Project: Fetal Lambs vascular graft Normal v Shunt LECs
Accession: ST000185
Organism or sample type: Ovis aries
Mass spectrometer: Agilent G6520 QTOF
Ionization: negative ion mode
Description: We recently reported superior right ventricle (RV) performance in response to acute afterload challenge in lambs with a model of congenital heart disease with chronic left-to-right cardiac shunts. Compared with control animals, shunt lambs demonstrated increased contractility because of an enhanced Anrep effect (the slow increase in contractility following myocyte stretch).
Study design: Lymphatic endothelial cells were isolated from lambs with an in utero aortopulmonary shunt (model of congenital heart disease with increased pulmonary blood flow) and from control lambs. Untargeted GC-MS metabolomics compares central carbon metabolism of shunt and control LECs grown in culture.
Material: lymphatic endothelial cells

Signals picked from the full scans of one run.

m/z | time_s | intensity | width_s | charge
252.902 | 135 | 1.2e3 | 12 | -
384.822 | 135 | 1.1e3 | 17 | -
486.941 | 136 | 9.9e2 | 11 | -
250.143 | 137 | 8.9e2 | 8 | -
406.866 | 138 | 1.8e3 | 52 | -
184.964 | 138 | 1.4e3 | 18 | -
482.943 | 138 | 9.4e2 | 12 | -
356.855 | 138 | 9.4e2 | 4 | -
402.978 | 138 | 8.6e2 | 13 | -
185.152 | 139 | 9.9e2 | 26 | -
342.958 | 139 | 9.6e2 | 20 | -
317.083 | 139 | 8.8e2 | 10 | -
138.021 | 140 | 1.1e3 | 26 | -
181.011 | 140 | 9.8e2 | 13 | -
412.854 | 141 | 1.7e3 | 21 | -
440.849 | 141 | 1.1e3 | 14 | -
484.938 | 141 | 9.5e2 | 18 | -
432.903 | 142 | 1.5e3 | 7 | -
472.893 | 142 | 1.1e3 | 18 | -
1032.987 | 142 | 9.6e2 | 8 | -
119.134 | 142 | 9.3e2 | 17 | -
321.214 | 142 | 9.3e2 | 6 | -
143.021 | 143 | 1.7e3 | 10 | -
241.071 | 143 | 1.3e3 | 20 | -
101.024 | 143 | 9.7e2 | 17 | -
1001.914 | 143 | 8.6e2 | 14 | -
411.107 | 144 | 1.1e3 | 9 | -
262.933 | 144 | 8.8e2 | 10 | -
283.081 | 145 | 1.6e3 | 24 | -
470.891 | 145 | 1.5e3 | 30 | -
143.024 | 145 | 1.5e3 | 6 | -
458.929 | 145 | 1.4e3 | 17 | -
256.090 | 145 | 1.1e3 | 18 | -
492.935 | 145 | 1.0e3 | 18 | -
288.970 | 145 | 9.9e2 | 12 | -
122.030 | 145 | 9.3e2 | 16 | -
1001.926 | 145 | 8.8e2 | 10 | -
432.908 | 146 | 1.7e3 | 23 | -
196.875 | 146 | 1.7e3 | 22 | -
418.890 | 146 | 1.5e3 | 16 | -
